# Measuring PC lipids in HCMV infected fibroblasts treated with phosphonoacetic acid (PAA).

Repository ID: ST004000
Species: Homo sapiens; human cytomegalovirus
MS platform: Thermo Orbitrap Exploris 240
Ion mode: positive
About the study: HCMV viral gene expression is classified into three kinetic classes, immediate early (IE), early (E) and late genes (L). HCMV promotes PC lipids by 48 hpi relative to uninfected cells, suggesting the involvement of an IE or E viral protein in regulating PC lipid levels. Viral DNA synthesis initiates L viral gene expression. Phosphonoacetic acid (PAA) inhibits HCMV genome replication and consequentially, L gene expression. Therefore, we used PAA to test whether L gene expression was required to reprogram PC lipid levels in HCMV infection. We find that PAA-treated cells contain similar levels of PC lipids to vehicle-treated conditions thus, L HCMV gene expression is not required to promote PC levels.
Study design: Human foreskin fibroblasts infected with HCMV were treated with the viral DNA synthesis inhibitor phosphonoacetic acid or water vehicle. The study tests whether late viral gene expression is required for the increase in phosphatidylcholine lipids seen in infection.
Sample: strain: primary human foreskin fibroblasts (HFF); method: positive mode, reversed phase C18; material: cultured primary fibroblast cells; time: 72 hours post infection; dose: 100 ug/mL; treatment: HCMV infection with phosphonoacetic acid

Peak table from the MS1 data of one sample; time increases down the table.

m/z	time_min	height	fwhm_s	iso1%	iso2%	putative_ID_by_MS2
520.5085	7.40	4.0e7	5	39	6	C34H66NO2+
538.5191	7.40	3.4e7	5	40	8
639.6396	7.40	7.3e6	5	54	-
625.6239	7.40	5.4e6	5	46	-
560.5010	7.40	3.5e6	5	40	-
582.5565	7.40	2.5e6	5	-	-
597.5928	7.40	2.1e6	4	-	-
576.4750	7.40	1.3e6	5	41	-
950.7783	7.40	1.1e6	5	-	-
502.4982	7.40	1.1e6	4	-	-
724.5275	7.42	5.0e7	6	44	11
794.6265	7.42	6.2e6	9	51	19
716.5588	7.42	5.8e6	11	41	-	PC O-32:2, C40H78NO7P [M+H]+
746.5102	7.42	4.9e6	6	58	-	C41H74NNaO7P+
611.6083	7.42	3.0e6	5	41	-
700.5276	7.42	2.2e6	10	53	-	C39H74NO7P [M+H]+
1200.9652	7.42	2.0e6	4	72	-
1132.7708	7.42	1.4e6	5	-	-
1448.0474	7.42	1.2e6	4	87	-
528.3081	7.42	1.1e6	5	-	-
784.5848	7.44	8.8e7	15	49	-	C44H82NO8P [M+H]+
772.5848	7.44	4.2e7	9	47	14	C43H82NO8P [M+H]+
736.5429	7.44	1.2e7	6	46	-
742.5379	7.44	6.7e6	6	-	-	C41H77NO8P+
796.5851	7.44	4.8e6	11	52	-
734.5693	7.45	8.6e7	9	48	12
764.5738	7.45	7.7e7	6	52	19
718.5382	7.45	6.0e7	7	38	-
750.5594	7.45	5.4e7	5	51	15
663.4534	7.45	4.2e7	6	46	12
722.5272	7.45	1.5e7	5	54	-
680.4801	7.45	1.2e7	6	53	14
740.5198	7.45	5.2e6	6	46	-	C39H76NNaO8P+
707.4911	7.45	3.0e6	4	-	-
778.5902	7.45	2.4e6	5	51	30
816.5746	7.45	1.9e6	17	64	-
778.5538	7.45	1.6e6	4	36	-
757.6214	7.45	1.4e6	7	-	-
577.5192	7.45	1.3e6	5	-	-
1342.9277	7.45	1.3e6	4	-	-
1437.0728	7.45	1.3e6	4	-	-
819.6585	7.45	1.3e6	7	-	-
1508.0978	7.45	1.1e6	6	75	-
1070.7583	7.45	9.4e5	4	-	-
834.6004	7.47	7.9e6	23	67	-	PC 40:6, C48H84NO8P [M+H]+
774.5436	7.47	6.1e6	6	59	-
718.5742	7.48	3.0e7	10	48	13	PC O-32:1, C40H80NO7P [M+H]+
1478.1147	7.48	2.5e6	9	88	57
743.5777	7.48	1.2e6	14	-	-
565.5663	7.50	8.0e6	6	44	-	C36H73N2O2+
1494.1485	7.50	3.1e6	7	145	59
820.6418	7.50	2.2e6	8	-	-
1518.1464	7.50	1.9e6	11	115	-
1493.1350	7.50	1.8e6	8	-	-
1484.1064	7.50	1.7e6	6	-	-
1359.8489	7.50	1.6e6	5	59	-
1568.1633	7.50	1.3e6	5	95	-
1534.1030	7.50	1.1e6	11	127	-
918.5423	7.50	9.6e5	21	-	-
750.5409	7.52	3.0e7	5	49	12	C43H77NO7P+
666.6869	7.52	5.5e6	6	63	-
1510.1213	7.52	5.5e6	5	92	53
1544.1607	7.52	5.4e6	7	81	-
1265.8450	7.52	3.8e6	5	74	-
652.6715	7.52	3.5e6	6	51	-
772.5252	7.52	2.5e6	7	47	-	C43H76NNaO7P+
726.5021	7.52	2.0e6	9	34	-
1337.8673	7.52	2.0e6	6	66	-
822.6007	7.52	1.7e6	11	-	-
783.6373	7.52	1.4e6	6	-	-
1492.1324	7.52	1.0e6	9	-	-
625.3812	7.52	9.8e5	10	-	-
824.6151	7.52	8.9e5	7	-	-
1520.1624	7.53	3.3e7	8	99	50
771.5748	7.53	2.2e6	8	55	-
1542.1446	7.53	2.1e6	9	86	-
1532.1585	7.53	2.1e6	10	62	-
861.7049	7.53	1.3e6	9	-	-
712.4859	7.53	1.1e6	7	-	-
783.0683	7.53	1.1e6	7	-	-
847.6909	7.53	1.0e6	9	-	-
760.5847	7.55	1.2e9	10	47	12
1504.1294	7.55	1.1e7	5	86	43
742.5740	7.55	2.7e6	14	-	-
845.6755	7.55	2.0e6	4	-	-
744.5538	7.56	9.7e7	7	48	-
768.5891	7.56	1.5e7	10	46	-
792.5537	7.56	1.1e7	5	51	-
748.5855	7.56	8.0e6	12	62	-	PC 33:0, C41H82NO8P [M+H]+
792.5897	7.56	5.4e6	11	51	-	PC O-38:6, C46H82NO7P [M+H]+
766.5359	7.56	4.8e6	6	48	-
798.5403	7.56	4.6e6	10	57	-	C45H78NNaO7P+
1488.0990	7.56	3.2e6	4	100	52
1570.1760	7.56	3.0e6	13	114	-
1526.1148	7.56	2.5e6	6	113	-
804.6215	7.56	2.3e6	10	63	-
823.6044	7.56	9.8e5	8	-	-
1524.1758	7.58	1.5e6	9	-	-
1528.1272	7.59	5.0e6	6	92	73
540.5346	7.59	3.4e6	5	-	-
